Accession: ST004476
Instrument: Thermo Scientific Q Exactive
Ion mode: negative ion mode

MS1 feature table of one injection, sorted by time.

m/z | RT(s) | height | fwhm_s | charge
207.945 | 736 | 1.2e5 | 41 | -
124.984 | 737 | 1.1e5 | 51 | -
359.125 | 739 | 1.4e5 | 10 | 1
308.099 | 740 | 2.1e5 | 25 | -
181.009 | 742 | 2.2e5 | 53 | -
245.114 | 742 | 1.3e5 | 12 | -
106.041 | 743 | 7.0e5 | 53 | 1
96.977 | 743 | 1.4e5 | 76 | -
188.939 | 744 | 1.1e5 | 42 | -
124.010 | 746 | 3.0e5 | 14 | -
144.975 | 746 | 1.5e5 | 48 | -
243.092 | 747 | 3.5e5 | 13 | 1
156.024 | 747 | 3.0e5 | 14 | -
95.033 | 747 | 1.2e5 | 9 | -
103.004 | 748 | 9.2e5 | 20 | 1
172.958 | 749 | 2.0e5 | 58 | -
784.149 | 751 | 3.5e5 | 11 | 1
391.571 | 752 | 2.0e5 | 10 | 2
100.986 | 752 | 2.0e5 | 48 | -
362.103 | 752 | 1.1e5 | 13 | -
236.980 | 757 | 1.5e5 | 16 | -
288.109 | 758 | 1.3e5 | 8 | -
123.989 | 760 | 3.9e5 | 54 | -
173.984 | 760 | 1.3e5 | 16 | -
144.066 | 762 | 1.3e5 | 24 | -
664.117 | 767 | 2.4e5 | 7 | 1
347.103 | 767 | 3.6e5 | 9 | -
342.074 | 767 | 1.8e5 | 9 | -
96.970 | 769 | 9.0e5 | 65 | -
135.895 | 769 | 3.5e5 | 6 | -
132.900 | 769 | 1.7e5 | 10 | -
156.991 | 769 | 5.7e5 | 83 | -
115.007 | 769 | 2.1e5 | 317 | -
205.071 | 769 | 1.5e5 | 9 | -
254.991 | 770 | 1.1e5 | 7 | -
103.040 | 770 | 2.6e5 | 241 | -
133.064 | 771 | 3.5e5 | 2 | -
302.045 | 771 | 2.6e5 | 8 | 1
129.056 | 771 | 3.2e5 | 63 | -
132.964 | 771 | 3.1e5 | 3 | -
133.063 | 772 | 3.8e5 | 2 | -
118.092 | 772 | 1.4e5 | 2 | -
194.038 | 773 | 1.5e5 | 10 | -
203.028 | 773 | 4.8e5 | 7 | 1
222.036 | 773 | 1.3e5 | 8 | -
278.012 | 773 | 1.1e5 | 10 | -
156.991 | 774 | 5.5e5 | 12 | -
259.091 | 774 | 2.3e5 | 6 | 1
236.953 | 774 | 1.4e5 | 15 | -
158.043 | 774 | 1.9e5 | 9 | -
235.953 | 775 | 3.3e5 | 48 | -
202.033 | 775 | 1.7e5 | 9 | -
72.009 | 775 | 5.3e5 | 14 | -
119.976 | 775 | 1.9e5 | 43 | -
194.906 | 775 | 4.1e5 | 18 | -
278.000 | 775 | 1.5e5 | 17 | -
74.024 | 776 | 6.3e5 | 13 | -
200.054 | 776 | 4.5e5 | 15 | -
217.992 | 776 | 3.5e5 | 13 | -
386.033 | 776 | 3.0e5 | 11 | -
133.065 | 776 | 2.4e5 | 2 | 1
135.018 | 777 | 6.0e5 | 29 | -
123.902 | 777 | 3.4e5 | 5 | -
125.900 | 777 | 1.4e5 | 6 | -
262.093 | 777 | 3.5e5 | 6 | 1
72.993 | 777 | 2.6e5 | 39 | -
231.023 | 777 | 4.3e5 | 7 | -
120.055 | 777 | 1.6e5 | 21 | -
101.024 | 778 | 5.1e5 | 7 | 1
337.063 | 778 | 1.2e5 | 9 | -
325.088 | 778 | 1.2e5 | 5 | -
129.056 | 778 | 3.1e5 | 7 | -
287.086 | 778 | 1.9e5 | 7 | -
118.011 | 778 | 1.8e5 | 2 | -
267.072 | 778 | 1.5e5 | 10 | -
146.103 | 778 | 2.6e5 | 1 | -
234.976 | 778 | 1.7e5 | 116 | -
497.093 | 778 | 1.1e5 | 13 | -
296.952 | 779 | 2.0e5 | 13 | -
294.013 | 779 | 1.5e5 | 19 | -
118.009 | 779 | 2.0e5 | 2 | -
71.013 | 779 | 4.4e5 | 3 | -
209.041 | 780 | 3.0e5 | 14 | -
125.900 | 780 | 2.5e5 | 16 | -
116.934 | 780 | 1.2e5 | 32 | -
123.902 | 780 | 6.6e5 | 6 | -
367.056 | 780 | 4.8e5 | 17 | 1
114.936 | 780 | 2.5e5 | 45 | -
260.057 | 780 | 2.2e5 | 12 | -
279.034 | 780 | 1.7e5 | 19 | -
236.988 | 782 | 5.9e5 | 20 | -
145.990 | 782 | 5.3e5 | 10 | -
146.103 | 782 | 5.2e5 | 10 | -
315.081 | 782 | 4.5e5 | 11 | -
310.102 | 782 | 2.5e5 | 11 | -
235.992 | 782 | 1.7e5 | 20 | -
438.082 | 782 | 1.3e5 | 13 | -
193.065 | 782 | 1.2e5 | 9 | -
98.025 | 784 | 5.1e5 | 8 | -
228.049 | 784 | 5.1e5 | 11 | -
305.045 | 784 | 4.2e5 | 30 | -
71.013 | 784 | 4.0e5 | 31 | -
293.099 | 784 | 3.4e5 | 9 | -
133.062 | 784 | 3.1e5 | 10 | -
147.043 | 784 | 3.0e5 | 11 | -
245.971 | 784 | 2.6e5 | 13 | -
475.111 | 784 | 2.5e5 | 10 | 1
595.203 | 784 | 1.8e5 | 9 | 1
261.986 | 784 | 1.6e5 | 9 | -
808.118 | 784 | 1.3e5 | 9 | -
308.056 | 784 | 1.2e5 | 5 | -
183.970 | 784 | 1.1e5 | 13 | -
613.160 | 785 | 7.7e5 | 8 | 1
272.089 | 785 | 7.0e5 | 13 | 1
175.036 | 785 | 3.6e5 | 8 | -
635.142 | 785 | 2.0e5 | 12 | 1
361.996 | 785 | 2.0e5 | 12 | -
406.001 | 785 | 1.9e5 | 14 | -
305.903 | 787 | 3.1e5 | 13 | -
369.072 | 787 | 1.5e5 | 13 | -
118.091 | 787 | 1.3e5 | 10 | -
440.132 | 789 | 8.1e5 | 8 | 1
382.550 | 789 | 6.0e5 | 10 | 2
225.017 | 789 | 3.0e5 | 8 | -
220.119 | 789 | 2.5e5 | 8 | -
130.062 | 789 | 1.6e5 | 7 | -
370.127 | 789 | 1.6e5 | 8 | -
144.078 | 790 | 8.1e5 | 8 | -
101.024 | 790 | 5.8e5 | 223 | -
336.050 | 790 | 2.8e5 | 10 | -
563.123 | 790 | 2.3e5 | 8 | -
217.071 | 790 | 1.1e5 | 13 | -
208.057 | 792 | 2.3e5 | 6 | -
317.099 | 792 | 1.8e5 | 7 | -
189.088 | 792 | 1.5e5 | 10 | -
325.034 | 792 | 1.5e5 | 10 | -
145.117 | 794 | 9.0e5 | 5 | 1
122.025 | 794 | 6.8e5 | 22 | -
88.988 | 794 | 6.6e5 | 20 | -
167.044 | 794 | 5.8e5 | 15 | -
337.034 | 794 | 2.7e5 | 8 | -
273.038 | 794 | 1.7e5 | 8 | -
628.056 | 794 | 1.3e5 | 8 | -
243.098 | 794 | 1.3e5 | 6 | -
203.067 | 794 | 1.3e5 | 12 | -
146.059 | 795 | 9.1e5 | 10 | 1
265.011 | 795 | 6.4e5 | 10 | -
97.959 | 795 | 6.2e5 | 7 | -
291.131 | 795 | 5.7e5 | 10 | -
101.072 | 795 | 4.8e5 | 12 | -
313.113 | 795 | 4.7e5 | 12 | -
303.035 | 795 | 4.5e5 | 8 | 2
125.036 | 795 | 4.1e5 | 12 | -
390.055 | 795 | 3.1e5 | 7 | -
96.928 | 795 | 2.1e5 | 10 | -
107.025 | 795 | 1.7e5 | 12 | -
116.035 | 795 | 1.3e5 | 66 | -
181.038 | 795 | 1.3e5 | 12 | -
229.044 | 795 | 1.2e5 | 14 | -
174.937 | 797 | 8.0e5 | 7 | -
402.028 | 797 | 6.8e5 | 8 | -
353.077 | 797 | 5.0e5 | 8 | -
216.909 | 797 | 4.8e5 | 8 | -
178.963 | 797 | 2.6e5 | 8 | -
196.923 | 797 | 2.5e5 | 7 | -
535.036 | 797 | 2.5e5 | 8 | -
118.942 | 797 | 2.4e5 | 10 | -
252.914 | 797 | 2.3e5 | 7 | -
289.067 | 797 | 1.9e5 | 10 | -
125.900 | 797 | 1.8e5 | 7 | -
132.868 | 797 | 1.6e5 | 12 | -
156.028 | 797 | 1.6e5 | 12 | -
196.885 | 797 | 1.4e5 | 7 | -
272.054 | 797 | 1.4e5 | 10 | -
325.077 | 797 | 1.4e5 | 14 | -
261.002 | 797 | 1.3e5 | 10 | -
129.019 | 799 | 8.8e5 | 12 | 1
145.005 | 799 | 8.7e5 | 12 | 1
419.054 | 799 | 5.0e5 | 8 | 1
203.056 | 799 | 3.8e5 | 10 | -
111.009 | 799 | 2.8e5 | 12 | -
258.038 | 799 | 2.7e5 | 9 | -
79.957 | 799 | 2.6e5 | 22 | -
402.082 | 799 | 1.7e5 | 9 | -
74.004 | 799 | 1.5e5 | 14 | -
613.140 | 800 | 8.4e5 | 9 | 1
85.029 | 800 | 4.7e5 | 14 | -
96.990 | 800 | 3.4e5 | 7 | -
189.051 | 800 | 2.9e5 | 9 | -
335.065 | 800 | 2.4e5 | 12 | -
432.558 | 800 | 2.2e5 | 9 | -
343.069 | 800 | 1.4e5 | 12 | -
566.122 | 800 | 1.3e5 | 9 | -
410.563 | 800 | 1.3e5 | 9 | -
244.987 | 800 | 1.1e5 | 10 | -
115.921 | 802 | 5.0e5 | 12 | -
320.055 | 802 | 2.0e5 | 15 | -
175.025 | 802 | 1.7e5 | 9 | -
131.046 | 802 | 1.5e5 | 19 | -
143.915 | 802 | 1.3e5 | 56 | -
